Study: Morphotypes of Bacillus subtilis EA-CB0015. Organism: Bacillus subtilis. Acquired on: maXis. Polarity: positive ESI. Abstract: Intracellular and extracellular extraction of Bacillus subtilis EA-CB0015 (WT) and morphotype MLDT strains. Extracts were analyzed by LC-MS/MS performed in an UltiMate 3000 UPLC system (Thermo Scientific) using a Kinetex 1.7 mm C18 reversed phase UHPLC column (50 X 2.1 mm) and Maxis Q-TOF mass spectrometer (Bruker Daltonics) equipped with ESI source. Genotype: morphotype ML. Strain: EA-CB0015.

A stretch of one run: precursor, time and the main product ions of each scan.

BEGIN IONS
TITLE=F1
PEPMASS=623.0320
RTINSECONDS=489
331.9532 14
393.9687 29
413.9734 17
415.9707 15
455.9850 20
475.9930 25
477.9884 43
540.0053 100
558.0152 36
623.0326 94
END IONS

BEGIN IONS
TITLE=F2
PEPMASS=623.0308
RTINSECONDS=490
393.9698 23
413.9745 18
415.9709 15
455.9859 22
475.9923 25
477.9875 43
540.0062 100
541.0126 15
558.0162 36
623.0314 89
END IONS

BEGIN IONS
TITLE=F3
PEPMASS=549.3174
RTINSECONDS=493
253.1391 1
285.1390 1
287.1563 1
315.1553 5
316.1618 1
381.2982 1
401.2271 11
402.2293 4
403.2350 1
549.3181 100
END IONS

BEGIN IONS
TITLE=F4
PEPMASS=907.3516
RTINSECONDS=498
119.0863 1
515.1995 1
649.2116 1
690.2542 1
768.2986 1
769.2964 1
808.3138 1
886.4002 1
887.3688 1
907.3516 100
END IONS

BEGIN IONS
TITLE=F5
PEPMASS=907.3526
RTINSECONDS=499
296.0967 1
485.1064 2
515.2004 2
516.1818 1
549.3098 2
730.2839 1
739.4300 2
768.2991 2
886.3413 2
907.3530 100
END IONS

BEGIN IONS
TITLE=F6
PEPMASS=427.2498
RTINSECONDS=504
197.0116 67
198.9911 41
213.0068 80
214.9868 42
229.0017 99
231.0146 35
232.9982 100
247.0117 98
265.0758 45
427.2532 41
END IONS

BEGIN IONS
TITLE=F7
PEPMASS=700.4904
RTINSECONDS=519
167.0545 20
223.0646 40
225.0425 23
285.0073 40
299.0622 58
355.0672 100
356.0681 27
359.0286 58
371.1041 17
373.0797 18
END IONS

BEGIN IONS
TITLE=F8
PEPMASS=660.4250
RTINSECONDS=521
105.0739 6
133.1026 100
134.1082 13
137.0995 5
147.0820 32
149.0980 27
155.1091 8
171.1045 11
223.1482 4
319.1844 10
END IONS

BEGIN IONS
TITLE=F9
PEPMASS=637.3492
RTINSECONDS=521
97.1078 2
123.1216 5
141.0976 2
167.1090 2
254.2503 3
338.3384 3
489.2567 5
495.4385 10
496.4368 5
637.3482 100
END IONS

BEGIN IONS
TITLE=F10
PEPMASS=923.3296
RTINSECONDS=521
209.1857 16
415.1754 19
416.1743 21
471.2256 17
472.2391 28
529.2922 37
531.1753 96
637.3491 35
655.2971 20
923.3419 100
END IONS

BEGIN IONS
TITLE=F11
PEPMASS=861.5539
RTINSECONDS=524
163.1128 14
219.1746 13
415.1741 100
416.1766 23
471.2351 92
472.2419 17
527.2995 65
528.3037 29
563.2261 18
581.2372 12
END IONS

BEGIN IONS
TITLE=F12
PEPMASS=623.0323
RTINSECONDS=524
393.9699 23
413.9768 14
415.9711 13
455.9868 20
475.9922 23
477.9882 35
540.0060 100
541.0071 12
558.0165 36
623.0305 96
END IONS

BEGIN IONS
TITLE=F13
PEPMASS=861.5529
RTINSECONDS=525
163.1136 14
203.1084 15
205.1249 12
259.1696 100
260.1705 33
415.1714 43
416.1799 25
471.2340 50
527.3006 58
563.2314 12
END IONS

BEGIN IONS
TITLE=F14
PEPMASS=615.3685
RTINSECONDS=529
101.0831 7
105.0729 7
109.1089 10
133.1019 100
134.1059 12
137.0722 7
147.0828 26
149.1001 10
338.2605 7
613.5153 8
END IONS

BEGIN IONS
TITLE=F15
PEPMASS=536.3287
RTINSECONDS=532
147.1184 7
253.0424 79
254.0473 11
282.2794 8
309.1037 100
310.1080 16
327.1133 9
365.1659 68
366.1690 21
421.2302 7
END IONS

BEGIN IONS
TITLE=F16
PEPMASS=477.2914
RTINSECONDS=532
147.1193 12
153.0705 2
177.0115 7
253.0420 100
254.0453 15
271.0502 8
309.1028 48
310.1088 9
365.1665 15
366.1597 2
END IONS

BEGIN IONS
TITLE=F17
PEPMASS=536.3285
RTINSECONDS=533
147.1183 12
253.0418 73
254.0424 10
282.2777 43
309.1021 82
310.1037 12
327.1200 15
365.1654 100
366.1727 21
421.2246 11
END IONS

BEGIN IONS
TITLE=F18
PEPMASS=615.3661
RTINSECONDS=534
105.0710 8
133.0795 14
133.1040 100
134.1068 24
137.0936 7
138.1076 5
147.0831 61
149.0964 26
153.0909 12
171.1015 7
END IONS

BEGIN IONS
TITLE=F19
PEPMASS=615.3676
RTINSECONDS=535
109.1014 3
123.0803 5
133.1033 100
134.1075 15
147.0827 29
147.1190 3
148.0852 3
149.0956 12
151.0791 3
312.3272 3
END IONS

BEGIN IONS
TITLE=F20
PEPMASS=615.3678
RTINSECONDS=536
101.0676 7
105.0639 10
133.1040 100
134.1046 10
147.0633 9
147.0840 19
149.0989 18
153.0902 12
317.1720 7
324.2557 7
END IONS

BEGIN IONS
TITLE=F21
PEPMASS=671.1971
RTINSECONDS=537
128.1425 1
172.1175 2
237.9939 2
282.0373 2
403.1638 5
435.1532 2
467.1072 100
468.1121 21
469.1027 18
470.1089 2
END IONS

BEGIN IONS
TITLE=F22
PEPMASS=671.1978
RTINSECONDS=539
109.1086 3
119.0920 3
238.0084 3
281.1003 4
403.1585 5
467.0125 3
467.0503 4
467.1074 100
468.1122 28
469.1084 19
END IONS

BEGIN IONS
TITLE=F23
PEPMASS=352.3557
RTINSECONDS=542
95.0895 5
109.0925 8
156.1280 6
165.0910 9
219.1330 5
237.1128 6
295.1685 5
352.3535 100
END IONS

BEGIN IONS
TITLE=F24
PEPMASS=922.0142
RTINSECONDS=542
195.0105 9
198.9753 9
235.1289 6
314.2710 6
314.8928 7
385.8109 7
781.1993 9
783.2191 10
804.3968 6
922.0119 100
END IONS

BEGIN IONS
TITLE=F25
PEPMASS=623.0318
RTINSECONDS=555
393.9701 32
413.9752 20
415.9721 15
455.9847 23
475.9923 27
477.9899 40
540.0065 100
541.0091 14
558.0173 35
623.0334 86
END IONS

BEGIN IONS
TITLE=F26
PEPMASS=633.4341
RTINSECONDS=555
97.1050 9
124.0497 11
124.0893 8
153.0922 11
190.9023 9
417.2694 10
417.3023 29
475.3749 100
476.3760 32
477.3889 13
END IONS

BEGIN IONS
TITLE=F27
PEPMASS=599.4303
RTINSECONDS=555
121.0688 5
184.8893 5
193.0827 10
223.0620 5
223.0966 5
310.3131 5
333.2368 5
581.4270 11
582.4224 8
599.4299 100
END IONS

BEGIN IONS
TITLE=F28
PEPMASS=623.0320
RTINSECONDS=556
331.9538 14
393.9691 25
413.9765 14
415.9688 15
455.9866 20
475.9914 25
477.9881 37
540.0063 100
558.0150 38
623.0323 74
END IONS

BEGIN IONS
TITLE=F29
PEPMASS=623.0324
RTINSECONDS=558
331.9529 13
393.9691 21
413.9748 13
415.9729 13
455.9845 17
475.9941 22
477.9869 40
540.0051 100
558.0135 31
623.0310 89
END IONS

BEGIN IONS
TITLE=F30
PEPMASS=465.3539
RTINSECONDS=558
121.1044 7
149.0964 100
150.0960 11
177.0946 9
195.0786 7
195.1024 33
196.1099 7
225.0456 7
351.1516 7
465.3502 34
END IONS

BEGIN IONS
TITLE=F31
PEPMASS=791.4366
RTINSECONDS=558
137.1365 4
138.0690 4
153.0902 5
195.0055 5
256.9525 4
283.1192 4
305.1711 4
402.7755 4
603.5519 4
791.4380 100
END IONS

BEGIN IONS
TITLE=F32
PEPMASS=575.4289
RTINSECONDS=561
151.0421 13
179.1109 20
189.0960 12
205.1223 20
207.1042 9
247.1334 100
261.1491 13
289.1390 42
307.1556 13
575.4260 47
END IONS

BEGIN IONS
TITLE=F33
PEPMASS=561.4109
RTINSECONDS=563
153.0549 13
163.0842 10
209.1165 13
247.1281 18
265.1853 20
289.1466 13
515.3685 19
559.3882 10
559.5181 31
561.4153 100
END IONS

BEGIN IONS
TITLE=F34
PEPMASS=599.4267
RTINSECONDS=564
123.0450 13
125.0781 13
166.1312 9
211.0918 10
245.1400 10
259.0256 10
299.2574 9
349.1961 12
555.4442 18
599.4252 100
END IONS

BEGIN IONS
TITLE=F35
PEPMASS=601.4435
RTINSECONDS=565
101.0651 5
123.0428 7
165.1703 6
237.1069 5
545.3767 7
555.3992 6
599.4265 76
599.4935 6
599.5336 5
601.4426 100
END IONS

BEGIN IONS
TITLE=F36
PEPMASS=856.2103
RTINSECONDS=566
223.0659 22
287.0070 18
301.0548 23
355.0717 19
356.0695 45
357.0677 57
359.0274 39
361.0243 22
371.1001 30
856.2041 100
END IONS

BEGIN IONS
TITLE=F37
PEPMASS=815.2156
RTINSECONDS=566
167.0570 60
225.0489 26
239.0924 68
299.0600 68
301.0593 18
344.9741 17
355.0686 100
359.0312 25
360.0299 16
418.9859 15
END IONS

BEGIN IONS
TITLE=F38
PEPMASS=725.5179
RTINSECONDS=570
299.2605 10
469.2791 16
470.2834 8
483.2907 11
497.3044 8
537.4697 10
551.4960 8
552.5063 7
685.4389 8
725.5176 100
END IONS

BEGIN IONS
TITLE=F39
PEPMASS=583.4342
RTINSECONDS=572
233.0486 7
249.1330 5
282.2805 12
284.2972 9
327.2904 7
328.2910 5
331.1420 7
499.3972 5
558.0154 13
583.4349 100
END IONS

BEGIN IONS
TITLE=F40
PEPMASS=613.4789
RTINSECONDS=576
223.0987 2
310.3140 3
357.0782 2
357.2585 2
361.1923 4
365.0720 2
471.3551 2
541.4551 3
570.4816 2
613.4788 100
END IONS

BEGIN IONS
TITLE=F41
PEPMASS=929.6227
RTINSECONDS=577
151.1504 4
283.1484 5
341.3000 11
468.1229 4
486.0233 4
645.3429 16
646.3480 6
687.4004 10
688.3766 4
929.6242 100
END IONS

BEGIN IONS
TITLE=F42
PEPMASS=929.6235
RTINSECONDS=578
147.0746 7
162.0167 7
195.0023 10
200.8526 7
325.0097 8
355.0703 11
459.0201 7
645.3472 14
673.3940 9
929.6189 100
END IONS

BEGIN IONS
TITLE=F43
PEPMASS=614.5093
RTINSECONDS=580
219.1746 13
237.1077 4
260.1762 4
336.1219 6
355.0859 3
362.2285 4
366.1366 4
472.3732 5
473.3893 3
614.5103 100
END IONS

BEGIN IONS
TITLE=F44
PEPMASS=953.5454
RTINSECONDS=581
163.1119 28
415.1742 19
563.2257 100
564.2336 29
619.2841 50
620.2905 25
675.3511 28
676.3523 18
731.4203 29
732.4174 19
END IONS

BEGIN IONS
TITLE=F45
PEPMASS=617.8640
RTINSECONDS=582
219.1740 87
259.1703 13
331.9544 13
336.1219 13
415.9659 12
477.9880 25
540.0035 100
558.0101 28
615.5085 17
615.5717 35
END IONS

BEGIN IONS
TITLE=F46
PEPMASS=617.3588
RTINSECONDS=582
203.1483 13
219.1713 51
220.1826 14
259.1651 14
336.1235 39
540.0024 19
614.4937 21
615.4191 15
615.4637 14
615.5803 100
END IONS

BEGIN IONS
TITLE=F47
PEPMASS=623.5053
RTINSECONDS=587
149.0986 42
191.1074 32
201.1636 33
229.1584 90
247.1690 65
257.1527 32
275.1629 100
477.9867 28
517.4607 53
540.0042 62
END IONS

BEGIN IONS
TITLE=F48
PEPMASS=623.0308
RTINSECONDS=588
229.1579 21
247.1650 18
275.1627 24
393.9694 26
455.9866 22
475.9936 24
477.9878 50
540.0057 100
558.0176 28
623.0331 87
END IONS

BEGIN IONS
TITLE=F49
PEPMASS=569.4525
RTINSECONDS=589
106.0525 19
181.0875 6
283.2827 11
310.3075 5
312.2519 22
313.2567 14
326.2735 9
513.3922 5
567.4404 100
569.4534 21
END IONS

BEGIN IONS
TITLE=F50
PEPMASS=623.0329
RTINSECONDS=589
247.1693 16
331.9518 14
393.9683 24
413.9785 14
455.9848 17
475.9915 21
477.9857 41
540.0057 100
558.0161 35
623.0325 83
END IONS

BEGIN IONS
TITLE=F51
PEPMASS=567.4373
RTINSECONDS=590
230.1646 3
281.2932 7
282.2776 30
283.2758 9
284.2952 3
309.3224 4
310.3089 28
311.3100 6
327.3335 5
567.4377 100
END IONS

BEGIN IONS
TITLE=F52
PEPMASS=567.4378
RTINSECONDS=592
281.2914 5
282.2794 18
283.2819 9
309.3269 4
310.3087 20
311.3160 7
312.3232 4
327.3386 5
467.3477 8
567.4384 100
END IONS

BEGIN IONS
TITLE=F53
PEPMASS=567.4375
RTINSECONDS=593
281.3031 4
282.2806 31
299.3015 6
310.3077 37
327.3345 6
445.3637 9
467.3013 4
467.3486 31
468.3516 11
567.4371 100
END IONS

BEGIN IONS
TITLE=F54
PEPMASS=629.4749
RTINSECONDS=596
175.0740 1
249.1485 3
260.1418 1
261.1447 1
377.1941 2
378.1972 2
393.2948 2
503.3684 1
585.4687 1
629.4734 100
END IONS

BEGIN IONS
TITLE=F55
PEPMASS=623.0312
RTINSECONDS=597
193.1569 13
393.9674 31
413.9758 14
415.9722 14
455.9850 29
475.9916 25
477.9902 48
540.0045 100
558.0151 42
623.0314 87
END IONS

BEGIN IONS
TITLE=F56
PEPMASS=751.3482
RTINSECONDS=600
195.0095 7
198.9744 12
214.0676 7
511.3234 7
537.4916 12
583.4317 100
584.4345 30
585.4495 69
586.4449 13
586.5020 7
END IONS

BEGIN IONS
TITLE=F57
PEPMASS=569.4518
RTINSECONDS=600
282.2715 5
284.2943 2
310.2864 3
312.3188 3
467.3423 6
468.3527 3
471.3284 3
486.3658 7
567.4352 23
569.4523 100
END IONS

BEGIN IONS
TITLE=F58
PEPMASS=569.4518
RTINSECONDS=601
193.0868 7
295.1120 6
312.3201 5
467.3430 10
471.3445 63
472.3508 14
486.3673 100
487.3748 33
567.4374 39
569.4540 53
END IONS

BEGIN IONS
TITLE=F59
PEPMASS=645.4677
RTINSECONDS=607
223.0952 19
251.1244 11
514.3553 9
515.3638 6
543.4009 100
544.4005 27
545.3931 8
642.5308 6
643.4549 49
645.4670 80
END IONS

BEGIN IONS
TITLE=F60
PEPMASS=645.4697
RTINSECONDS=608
223.0936 11
251.1283 12
499.3373 11
514.3619 21
515.3607 7
543.4008 100
544.4040 38
545.4058 6
643.4595 15
645.4713 57
END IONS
